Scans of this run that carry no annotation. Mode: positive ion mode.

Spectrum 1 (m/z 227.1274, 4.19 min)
83.0487 <8>; 97.1124 <7>; 107.0879 <8>; 109.1052 <18>; 135.0755 <9>; 141.0482 <7>; 152.1134 <9>; 178.0700 <7>; 180.0833 <8>; 183.0605 <8>; 183.1015 <7>; 185.8818 <9>; 193.1600 <9>; 201.0410 <7>; 209.1552 <21>; 210.1579 <9>; 219.0984 <8>; 227.1254 <100>

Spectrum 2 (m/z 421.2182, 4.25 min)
125.0965 <7>; 135.0794 <6>; 178.1221 <6>; 186.1302 <5>; 217.1473 <5>; 229.1337 <6>; 241.1436 <8>; 245.1386 <11>; 259.1559 <5>; 285.0210 <6>; 364.1901 <5>; 379.1857 <6>; 385.2251 <8>; 394.2414 <5>; 401.2503 <6>; 419.2368 <30>; 419.3128 <6>; 421.2216 <100>

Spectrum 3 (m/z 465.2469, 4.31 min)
157.0979 <4>; 169.0868 <4>; 173.0832 <4>; 193.1098 <4>; 223.1349 <4>; 233.1331 <4>; 249.1625 <4>; 279.1551 <9>; 343.2085 <5>; 421.1871 <4>; 445.2593 <5>; 448.2776 <6>; 462.2580 <5>; 463.1956 <7>; 463.2316 <16>; 463.2641 <12>; 463.3121 <8>; 465.2466 <100>

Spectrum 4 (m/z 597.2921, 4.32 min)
143.1041 <8>; 167.1024 <8>; 225.0732 <7>; 265.1416 <7>; 267.1187 <8>; 313.2170 <9>; 319.1582 <7>; 353.1927 <12>; 353.2402 <8>; 415.2892 <11>; 423.2042 <11>; 577.3938 <7>; 581.2949 <10>; 594.3316 <13>; 594.4095 <7>; 595.2960 <22>; 595.3435 <40>; 597.2868 <100>

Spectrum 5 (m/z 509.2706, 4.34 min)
123.0745 <5>; 125.0955 <6>; 161.1303 <7>; 183.1023 <8>; 192.0788 <6>; 209.1539 <6>; 223.0948 <6>; 223.1377 <6>; 301.1828 <7>; 471.2998 <7>; 489.2444 <8>; 491.3069 <7>; 493.3318 <7>; 506.2486 <8>; 506.3084 <11>; 507.2456 <27>; 507.2956 <23>; 509.2708 <100>

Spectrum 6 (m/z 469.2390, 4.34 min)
123.0386 <17>; 123.0744 <11>; 147.1138 <11>; 186.1327 <18>; 189.0790 <11>; 227.1262 <16>; 245.1400 <16>; 249.1487 <10>; 297.1521 <11>; 303.1206 <11>; 375.2531 <11>; 449.2543 <12>; 453.2443 <13>; 466.2590 <21>; 467.2221 <43>; 467.2643 <33>; 467.2975 <17>; 469.2398 <100>

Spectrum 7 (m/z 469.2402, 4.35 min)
109.1006 <8>; 125.0956 <9>; 163.1362 <8>; 189.1080 <16>; 209.1164 <8>; 225.1073 <8>; 259.1061 <12>; 293.1732 <8>; 412.2404 <8>; 415.2395 <8>; 433.2525 <9>; 451.2769 <10>; 466.2419 <33>; 466.3006 <9>; 467.2216 <46>; 467.3016 <20>; 467.3488 <8>; 469.2367 <100>

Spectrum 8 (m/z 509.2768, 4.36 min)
119.0861 <19>; 126.0995 <13>; 163.1107 <8>; 167.1107 <8>; 181.1180 <10>; 199.1421 <10>; 227.1301 <12>; 274.1740 <9>; 301.1824 <9>; 318.1209 <9>; 327.1216 <11>; 404.7746 <8>; 463.2658 <10>; 488.2397 <9>; 506.2778 <12>; 507.2566 <24>; 507.3052 <28>; 509.2763 <100>

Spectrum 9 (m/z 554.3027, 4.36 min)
123.0777 <13>; 125.0938 <28>; 149.0977 <12>; 151.1111 <15>; 184.0727 <60>; 213.1087 <18>; 277.1793 <13>; 298.1432 <13>; 307.1485 <15>; 335.1814 <13>; 351.2165 <13>; 519.2904 <13>; 521.3191 <13>; 535.3230 <15>; 551.3082 <40>; 552.2733 <14>; 552.3546 <43>; 554.3019 <100>

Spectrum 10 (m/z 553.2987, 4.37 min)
123.0742 <7>; 141.0847 <7>; 143.1083 <8>; 149.0551 <7>; 155.1087 <9>; 184.0732 <42>; 185.0752 <8>; 213.1091 <9>; 251.1236 <8>; 252.1602 <7>; 290.2209 <11>; 367.1475 <8>; 533.3257 <8>; 550.3029 <12>; 550.3350 <10>; 551.2819 <34>; 551.3214 <44>; 553.2975 <100>

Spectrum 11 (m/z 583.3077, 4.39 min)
156.0106 <21>; 257.0970 <15>; 265.0804 <14>; 286.0240 <13>; 311.1237 <14>; 419.1801 <14>; 563.3690 <14>; 567.3276 <21>; 569.2974 <15>; 580.2864 <16>; 580.3419 <30>; 580.3947 <17>; 581.1608 <28>; 581.2628 <58>; 581.3220 <27>; 581.3585 <23>; 581.4115 <14>; 583.3087 <100>

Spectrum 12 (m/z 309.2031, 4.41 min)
79.0566 <7>; 93.0678 <6>; 109.0683 <7>; 159.1093 <6>; 162.1271 <6>; 189.0653 <6>; 201.0455 <7>; 255.1266 <8>; 278.1274 <6>; 281.1453 <7>; 288.1310 <8>; 290.2151 <8>; 291.1581 <8>; 291.1986 <11>; 293.2122 <8>; 307.1820 <13>; 307.2261 <8>; 309.2034 <100>

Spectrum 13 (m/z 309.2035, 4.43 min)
101.0599 <10>; 111.0484 <12>; 125.0945 <9>; 133.0646 <14>; 138.1027 <9>; 142.0641 <10>; 149.0930 <12>; 153.0937 <9>; 190.1144 <9>; 192.1104 <9>; 193.1261 <9>; 218.1110 <11>; 221.2012 <10>; 223.1042 <11>; 237.1007 <10>; 293.7177 <11>; 307.2464 <13>; 309.2031 <100>

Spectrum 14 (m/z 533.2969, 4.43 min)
147.9868 <20>; 159.1149 <17>; 213.1137 <32>; 328.1852 <18>; 341.1930 <29>; 345.1489 <31>; 355.2151 <19>; 373.2226 <20>; 387.2014 <18>; 388.1951 <18>; 401.2171 <31>; 479.2561 <18>; 497.3028 <22>; 515.2814 <33>; 516.2918 <24>; 530.2759 <17>; 531.2965 <77>; 533.3042 <100>

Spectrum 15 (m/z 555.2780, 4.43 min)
169.0791 <12>; 179.0709 <10>; 204.1357 <9>; 205.1187 <11>; 227.1098 <9>; 257.1705 <9>; 289.1749 <9>; 308.2259 <10>; 381.1899 <14>; 395.1625 <11>; 471.1885 <10>; 522.3369 <9>; 545.7868 <9>; 552.3558 <35>; 553.2553 <17>; 553.3018 <19>; 553.3569 <24>; 555.2800 <100>

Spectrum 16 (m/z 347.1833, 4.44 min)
113.0955 <3>; 125.0904 <3>; 133.0986 <4>; 152.1355 <4>; 190.1280 <5>; 217.0454 <3>; 222.1801 <4>; 252.1197 <3>; 285.2236 <3>; 288.1796 <4>; 297.1374 <3>; 305.1122 <3>; 311.2269 <4>; 329.1768 <3>; 336.6621 <4>; 345.1719 <6>; 345.2569 <8>; 347.1824 <100>

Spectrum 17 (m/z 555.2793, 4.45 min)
179.1047 <17>; 184.0679 <17>; 189.0891 <13>; 243.0995 <13>; 265.1395 <11>; 337.1630 <11>; 381.1818 <22>; 389.2189 <12>; 401.2200 <25>; 402.2276 <13>; 534.3296 <13>; 539.2759 <12>; 552.2959 <20>; 552.3532 <57>; 552.4128 <12>; 553.2626 <42>; 553.3384 <34>; 555.2791 <100>

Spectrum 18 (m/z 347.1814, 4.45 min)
121.0975 <3>; 141.0508 <2>; 151.0955 <3>; 155.1089 <4>; 173.1317 <3>; 183.1095 <3>; 189.1772 <3>; 226.2231 <4>; 227.2253 <3>; 241.1204 <3>; 244.9738 <3>; 271.1056 <4>; 272.1108 <3>; 293.2065 <3>; 335.1821 <2>; 345.1658 <8>; 345.2553 <3>; 347.1814 <100>

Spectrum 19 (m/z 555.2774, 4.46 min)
137.0984 <9>; 153.0913 <12>; 159.1191 <8>; 184.0734 <15>; 227.1232 <7>; 231.1205 <8>; 273.1498 <8>; 290.2057 <7>; 367.1821 <8>; 395.2069 <7>; 406.2039 <7>; 415.2353 <9>; 459.6926 <7>; 552.2860 <14>; 552.3604 <15>; 553.2922 <15>; 553.3372 <18>; 555.2769 <100>

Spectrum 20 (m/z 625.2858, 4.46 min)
243.9408 <3>; 245.9355 <5>; 393.9718 <5>; 413.9786 <3>; 477.9881 <6>; 540.0074 <10>; 558.0173 <3>; 622.0297 <100>; 623.0322 <24>; 625.2800 <4>

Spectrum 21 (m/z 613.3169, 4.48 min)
175.1419 <12>; 185.1211 <11>; 197.0767 <9>; 227.1276 <25>; 245.1349 <13>; 246.0769 <10>; 257.1759 <10>; 393.2383 <11>; 407.2149 <10>; 409.2148 <14>; 416.2325 <9>; 581.2871 <12>; 595.3160 <10>; 599.3145 <9>; 607.3949 <10>; 610.2633 <10>; 610.3250 <9>; 611.3077 <100>

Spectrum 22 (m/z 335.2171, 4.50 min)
113.0603 <6>; 121.1013 <8>; 129.0672 <6>; 148.0865 <7>; 161.0943 <7>; 167.0757 <6>; 179.0596 <9>; 181.1402 <6>; 187.1270 <8>; 201.0976 <6>; 251.0928 <8>; 251.1538 <8>; 301.1822 <7>; 317.1786 <7>; 319.1675 <10>; 327.1473 <8>; 333.1904 <13>; 335.2200 <100>

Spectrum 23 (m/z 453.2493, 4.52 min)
149.1052 <15>; 156.0124 <16>; 175.1102 <16>; 182.1088 <11>; 227.1265 <15>; 228.1339 <15>; 243.1160 <11>; 281.1531 <14>; 352.2064 <14>; 366.1782 <13>; 378.7290 <12>; 417.2565 <11>; 433.2480 <12>; 433.7228 <12>; 450.2827 <15>; 451.2036 <16>; 451.2656 <62>; 453.2503 <100>

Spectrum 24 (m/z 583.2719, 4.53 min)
125.0962 <6>; 137.0935 <6>; 183.0600 <5>; 197.0802 <5>; 205.0864 <6>; 221.0613 <5>; 297.1737 <5>; 375.2201 <6>; 409.1805 <8>; 423.1922 <11>; 546.3199 <5>; 547.2913 <5>; 563.2887 <8>; 580.2878 <6>; 580.3336 <6>; 581.3359 <12>; 581.3685 <19>; 583.2723 <100>

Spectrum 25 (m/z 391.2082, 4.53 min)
175.0243 <4>; 177.0811 <5>; 188.1077 <5>; 214.0786 <4>; 215.1738 <4>; 221.1058 <4>; 245.1494 <5>; 261.1553 <4>; 277.0750 <4>; 294.0991 <4>; 307.1936 <4>; 345.0952 <4>; 362.2845 <4>; 370.2707 <5>; 373.2353 <5>; 374.3015 <5>; 389.2338 <7>; 391.2078 <100>

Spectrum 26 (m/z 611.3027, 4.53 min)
125.0935 <8>; 141.0819 <8>; 150.0562 <5>; 163.1109 <7>; 183.0996 <5>; 323.1969 <5>; 374.7274 <5>; 409.2169 <6>; 415.2300 <5>; 423.2014 <5>; 425.1854 <8>; 437.2147 <7>; 441.2763 <5>; 608.3155 <7>; 608.3641 <6>; 608.4261 <7>; 609.3118 <20>; 611.3047 <100>

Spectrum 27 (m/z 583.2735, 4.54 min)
123.0406 <5>; 211.1055 <3>; 213.1181 <3>; 265.1674 <4>; 377.2068 <3>; 395.1623 <7>; 410.1818 <4>; 423.1970 <8>; 425.2591 <4>; 489.2746 <4>; 532.3426 <4>; 545.2932 <4>; 565.3436 <5>; 578.2914 <5>; 580.3566 <6>; 581.2597 <10>; 581.3319 <17>; 583.2734 <100>

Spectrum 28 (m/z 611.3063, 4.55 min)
135.1164 <11>; 167.1048 <9>; 185.1025 <8>; 191.1054 <9>; 197.0767 <15>; 227.1212 <9>; 355.1885 <8>; 393.1866 <8>; 423.1947 <18>; 437.2103 <10>; 561.3586 <9>; 593.3168 <9>; 594.3262 <10>; 608.3466 <11>; 609.3169 <34>; 609.3687 <21>; 609.4149 <11>; 611.3063 <100>

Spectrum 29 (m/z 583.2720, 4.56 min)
143.1078 <10>; 189.1067 <6>; 197.0810 <5>; 216.1211 <5>; 225.1411 <5>; 227.1368 <5>; 261.1864 <6>; 395.1657 <11>; 409.1783 <7>; 423.1933 <8>; 424.1824 <6>; 472.1622 <5>; 521.3345 <5>; 580.2776 <5>; 580.3481 <7>; 581.2542 <12>; 581.3079 <17>; 583.2730 <100>

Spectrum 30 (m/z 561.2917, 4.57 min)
125.0970 <17>; 126.1007 <17>; 199.0933 <17>; 213.1116 <26>; 227.1267 <100>; 245.1426 <14>; 355.1873 <20>; 373.1820 <61>; 374.1897 <15>; 387.2008 <15>; 397.2252 <39>; 401.2209 <19>; 415.2361 <43>; 525.2662 <15>; 543.2804 <31>; 544.2884 <20>; 558.3210 <17>; 559.3191 <26>

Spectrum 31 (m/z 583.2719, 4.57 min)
175.1086 <5>; 183.1062 <5>; 189.1151 <4>; 195.1057 <4>; 217.1297 <3>; 247.1030 <4>; 279.1554 <3>; 356.1252 <3>; 379.2039 <4>; 395.1663 <5>; 409.1974 <4>; 437.2083 <5>; 562.2598 <4>; 580.3063 <7>; 580.3598 <5>; 581.2886 <12>; 581.3602 <11>; 583.2726 <100>

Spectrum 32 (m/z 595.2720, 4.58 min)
147.0878 <5>; 165.1256 <6>; 199.1374 <5>; 227.1358 <5>; 229.1532 <5>; 246.0840 <5>; 283.1477 <5>; 292.1434 <5>; 409.1788 <7>; 415.3350 <5>; 484.2639 <4>; 564.3576 <5>; 577.3500 <5>; 592.3188 <10>; 592.3536 <11>; 593.3221 <18>; 593.3678 <11>; 595.2716 <100>

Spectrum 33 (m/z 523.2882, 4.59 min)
159.1075 <3>; 167.1058 <4>; 185.1319 <3>; 194.0878 <3>; 227.0545 <3>; 227.1282 <3>; 235.1309 <3>; 272.1249 <4>; 317.1748 <3>; 405.2003 <6>; 469.3293 <3>; 503.2962 <5>; 520.2565 <4>; 520.3389 <4>; 521.2365 <3>; 521.2944 <15>; 521.3470 <13>; 523.2886 <100>

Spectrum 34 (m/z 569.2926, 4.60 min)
125.0951 <4>; 143.1090 <3>; 179.1071 <2>; 183.0552 <4>; 209.1169 <3>; 227.1327 <5>; 255.1955 <2>; 359.2047 <3>; 381.1922 <4>; 382.1989 <6>; 395.2032 <6>; 423.2232 <3>; 531.3102 <3>; 533.2878 <3>; 555.2772 <4>; 566.3685 <4>; 567.3145 <35>; 569.2914 <100>

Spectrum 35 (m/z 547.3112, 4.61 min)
125.0923 <16>; 129.0915 <17>; 227.1269 <56>; 228.1293 <21>; 245.1366 <40>; 341.1977 <43>; 355.2135 <46>; 359.2055 <51>; 369.2001 <16>; 369.2325 <40>; 373.2213 <73>; 387.2104 <32>; 401.2161 <35>; 511.2888 <70>; 527.3233 <34>; 529.3061 <100>; 530.3076 <41>; 545.3419 <41>

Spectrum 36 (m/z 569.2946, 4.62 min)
143.1064 <4>; 171.0977 <2>; 179.1080 <2>; 189.1139 <2>; 381.1912 <8>; 387.2002 <3>; 387.2413 <2>; 395.2034 <4>; 396.2097 <3>; 409.1799 <6>; 409.2162 <5>; 423.1960 <4>; 439.1724 <3>; 543.3349 <2>; 549.3061 <2>; 566.3751 <6>; 567.3140 <76>; 569.2913 <100>

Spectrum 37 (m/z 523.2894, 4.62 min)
123.0406 <4>; 137.0987 <4>; 143.1062 <4>; 185.1018 <4>; 195.0792 <4>; 201.1602 <3>; 235.1402 <4>; 241.1087 <3>; 259.1328 <5>; 317.1525 <3>; 319.1827 <4>; 375.2200 <5>; 413.1897 <4>; 485.3127 <4>; 520.3595 <5>; 521.2740 <16>; 521.3138 <11>; 523.2884 <100>

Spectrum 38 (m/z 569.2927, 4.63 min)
187.1096 <2>; 229.1348 <2>; 251.1264 <2>; 381.1909 <5>; 385.3188 <3>; 387.2002 <2>; 395.2021 <2>; 415.2405 <2>; 423.2423 <2>; 549.3252 <2>; 566.3262 <4>; 566.3768 <4>; 567.3142 <62>; 569.2943 <100>

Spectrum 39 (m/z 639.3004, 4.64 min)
131.0817 <5>; 137.0937 <4>; 183.1141 <4>; 245.0655 <5>; 245.1397 <5>; 287.1937 <5>; 319.2260 <5>; 369.1768 <5>; 437.2112 <9>; 457.3309 <14>; 583.3254 <7>; 636.3019 <5>; 636.3373 <6>; 636.3806 <5>; 637.2650 <8>; 637.3138 <20>; 637.3911 <13>; 639.2987 <100>

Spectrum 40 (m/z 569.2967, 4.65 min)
125.0617 <4>; 125.0960 <5>; 133.0620 <5>; 135.0749 <4>; 214.1162 <4>; 227.1271 <5>; 248.0825 <4>; 381.1815 <10>; 387.2652 <4>; 387.3248 <4>; 409.1803 <7>; 409.2198 <4>; 474.7647 <4>; 555.2826 <4>; 566.3033 <4>; 566.3702 <7>; 567.3140 <84>; 569.2924 <100>

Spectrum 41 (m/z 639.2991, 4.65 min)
153.0875 <4>; 169.0927 <4>; 247.1310 <4>; 263.0850 <5>; 266.0958 <4>; 297.1808 <5>; 307.1974 <5>; 325.2057 <4>; 409.2191 <5>; 415.2308 <5>; 451.1960 <6>; 636.3043 <7>; 636.3704 <5>; 637.2789 <7>; 637.3290 <8>; 637.3690 <11>; 637.3953 <10>; 639.2972 <100>

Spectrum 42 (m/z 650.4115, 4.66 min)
89.0622 <11>; 123.0766 <12>; 135.0771 <17>; 159.0847 <16>; 177.1120 <14>; 228.1370 <13>; 289.1786 <12>; 335.1660 <11>; 335.2140 <12>; 347.1502 <12>; 349.1909 <11>; 351.2101 <20>; 355.1432 <14>; 633.3806 <25>; 647.2953 <18>; 647.3458 <51>; 648.3568 <13>; 650.4128 <100>

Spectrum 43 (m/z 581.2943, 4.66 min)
185.0949 <6>; 187.1366 <7>; 189.1218 <6>; 225.1115 <9>; 243.1240 <8>; 337.1544 <7>; 367.1785 <7>; 379.2061 <7>; 393.1968 <10>; 393.2323 <9>; 395.2056 <9>; 407.2025 <7>; 509.3118 <7>; 563.3232 <7>; 578.3425 <9>; 579.3500 <25>; 579.4442 <7>; 581.2927 <100>

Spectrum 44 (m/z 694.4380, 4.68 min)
107.0835 <9>; 133.0647 <10>; 159.0809 <9>; 177.1135 <11>; 227.1267 <14>; 263.1645 <13>; 289.1831 <12>; 307.1896 <16>; 335.2105 <10>; 369.2685 <10>; 537.2455 <10>; 677.3826 <10>; 678.4177 <12>; 691.3145 <10>; 691.3818 <11>; 692.3907 <13>; 692.4183 <16>; 694.4362 <100>

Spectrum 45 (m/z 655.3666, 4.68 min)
125.0930 <5>; 159.1271 <5>; 161.1327 <5>; 210.1560 <6>; 213.1151 <6>; 227.1313 <7>; 307.1944 <5>; 445.2212 <5>; 453.1789 <6>; 489.2087 <6>; 601.3395 <6>; 615.4372 <5>; 652.3840 <7>; 652.4155 <8>; 653.3141 <13>; 653.3422 <15>; 653.4189 <7>; 655.3672 <100>

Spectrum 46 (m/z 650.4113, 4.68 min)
133.0869 <34>; 158.0739 <20>; 289.1716 <19>; 307.1826 <35>; 333.2065 <22>; 335.2123 <30>; 337.2415 <43>; 431.2487 <19>; 445.2826 <19>; 549.2919 <19>; 615.3832 <22>; 616.3697 <22>; 631.3201 <30>; 633.3731 <31>; 647.3234 <40>; 648.3133 <23>; 648.3784 <21>; 650.4032 <100>

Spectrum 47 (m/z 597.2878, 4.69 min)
121.0994 <3>; 173.1033 <2>; 179.0677 <3>; 205.1200 <3>; 227.1262 <5>; 321.1768 <2>; 328.6819 <3>; 368.7082 <2>; 409.1866 <4>; 423.1941 <9>; 437.2174 <5>; 463.2319 <3>; 551.2892 <3>; 594.3392 <7>; 595.2745 <12>; 595.3137 <12>; 595.3579 <10>; 597.2914 <100>

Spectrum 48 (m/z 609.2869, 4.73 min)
171.1080 <3>; 199.0955 <3>; 207.0993 <3>; 209.0763 <4>; 227.1276 <3>; 267.1578 <4>; 290.1872 <3>; 349.2049 <3>; 367.1919 <3>; 421.1769 <4>; 423.2010 <10>; 423.2406 <4>; 435.1979 <8>; 453.2057 <3>; 606.3963 <4>; 607.2695 <9>; 607.3123 <10>; 609.2883 <100>

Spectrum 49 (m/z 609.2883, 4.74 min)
184.0750 <2>; 209.0747 <8>; 213.1090 <2>; 227.1299 <2>; 297.2438 <2>; 301.0899 <2>; 337.2321 <3>; 421.1865 <4>; 423.1990 <4>; 435.1972 <3>; 439.1711 <2>; 539.2862 <2>; 606.3068 <3>; 606.3435 <3>; 607.2798 <6>; 607.3146 <5>; 607.3464 <8>; 609.2891 <100>

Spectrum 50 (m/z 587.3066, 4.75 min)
97.0996 <14>; 123.0807 <25>; 125.0937 <18>; 128.0603 <14>; 213.1095 <22>; 227.1279 <77>; 245.1495 <21>; 267.1583 <25>; 277.1725 <14>; 383.2132 <32>; 399.2058 <25>; 401.2164 <19>; 413.2173 <31>; 569.2900 <100>; 570.3065 <43>; 584.3683 <16>; 585.3339 <35>; 585.3857 <22>

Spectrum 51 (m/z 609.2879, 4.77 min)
125.0617 <3>; 125.0943 <2>; 143.1024 <2>; 183.1032 <3>; 294.1205 <2>; 421.1807 <3>; 423.2028 <2>; 437.2126 <4>; 455.2245 <2>; 571.3590 <2>; 588.3549 <4>; 589.2985 <2>; 592.2648 <2>; 606.3298 <7>; 607.2553 <3>; 607.3432 <6>; 607.3806 <6>; 609.2877 <100>

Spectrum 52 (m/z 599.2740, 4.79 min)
125.0594 <16>; 167.0993 <12>; 170.1127 <26>; 184.0678 <22>; 195.1061 <14>; 213.1137 <30>; 227.1258 <25>; 227.1646 <11>; 235.0918 <13>; 277.1722 <14>; 387.2458 <12>; 411.1712 <22>; 425.1817 <25>; 427.2276 <12>; 596.3175 <21>; 596.3689 <14>; 597.2933 <88>; 599.2776 <100>

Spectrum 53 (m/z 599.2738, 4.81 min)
83.0838 <12>; 123.0787 <20>; 125.0970 <15>; 211.0846 <11>; 217.0730 <11>; 227.1295 <18>; 263.0761 <18>; 411.1723 <28>; 415.2167 <13>; 457.3411 <12>; 475.7523 <13>; 565.2971 <17>; 585.2981 <16>; 596.3114 <44>; 597.2904 <67>; 597.3597 <23>; 597.4037 <15>; 599.2812 <100>

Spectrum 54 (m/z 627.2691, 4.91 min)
175.0762 <10>; 195.0290 <18>; 213.1059 <10>; 227.0561 <16>; 227.1273 <20>; 245.0697 <10>; 263.0816 <19>; 292.1649 <11>; 401.1397 <12>; 435.1973 <9>; 438.2158 <13>; 439.1671 <19>; 453.1917 <15>; 624.0330 <39>; 624.3011 <100>; 624.3685 <21>; 625.3558 <54>; 627.2646 <71>

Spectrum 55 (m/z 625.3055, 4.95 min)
245.9358 <3>; 331.9538 <3>; 393.9684 <4>; 477.9907 <3>; 540.0052 <7>; 558.0164 <4>; 622.0287 <100>; 623.0333 <22>; 623.3034 <21>

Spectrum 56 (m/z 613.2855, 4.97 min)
109.0620 <7>; 125.0917 <7>; 135.0756 <10>; 189.1165 <7>; 212.1344 <6>; 227.1206 <10>; 250.1558 <7>; 263.0702 <7>; 301.0946 <10>; 387.1980 <8>; 423.2010 <8>; 425.1898 <19>; 426.1753 <7>; 471.1998 <9>; 610.2880 <8>; 610.3780 <8>; 611.3018 <100>; 613.2907 <49>

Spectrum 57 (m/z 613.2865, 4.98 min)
105.0691 <20>; 169.0563 <20>; 227.0570 <36>; 227.1298 <22>; 245.0685 <31>; 262.1226 <18>; 263.0816 <16>; 301.0957 <32>; 425.1942 <17>; 425.2242 <22>; 453.1774 <19>; 469.2520 <21>; 594.3429 <16>; 597.3322 <21>; 610.3204 <40>; 610.4572 <18>; 611.2183 <17>; 611.3015 <100>

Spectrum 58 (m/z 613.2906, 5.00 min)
125.0981 <11>; 227.1254 <16>; 245.0723 <14>; 289.1851 <12>; 301.0977 <13>; 384.2159 <14>; 394.1560 <11>; 397.2247 <12>; 425.1895 <29>; 437.2158 <17>; 453.1713 <11>; 469.2358 <17>; 577.3504 <11>; 595.2832 <13>; 597.3271 <11>; 610.3228 <29>; 611.3059 <100>; 613.2901 <96>

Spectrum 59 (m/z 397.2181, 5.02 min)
125.0988 <8>; 143.1116 <14>; 160.1175 <9>; 192.0930 <8>; 201.1268 <8>; 208.0092 <8>; 227.0888 <8>; 227.1267 <8>; 233.2233 <8>; 243.0946 <12>; 280.1425 <8>; 303.0847 <8>; 307.1484 <9>; 362.2103 <9>; 377.2353 <8>; 379.2466 <13>; 395.2038 <25>; 397.2166 <100>

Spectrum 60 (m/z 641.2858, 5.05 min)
171.1020 <9>; 175.0948 <9>; 193.1237 <10>; 227.0642 <18>; 227.1295 <45>; 245.0683 <30>; 263.0794 <32>; 305.1622 <8>; 353.1758 <8>; 453.1773 <33>; 454.1745 <13>; 471.1916 <27>; 472.2002 <12>; 638.3831 <12>; 638.4285 <9>; 639.3045 <15>; 639.3409 <28>; 641.2845 <100>
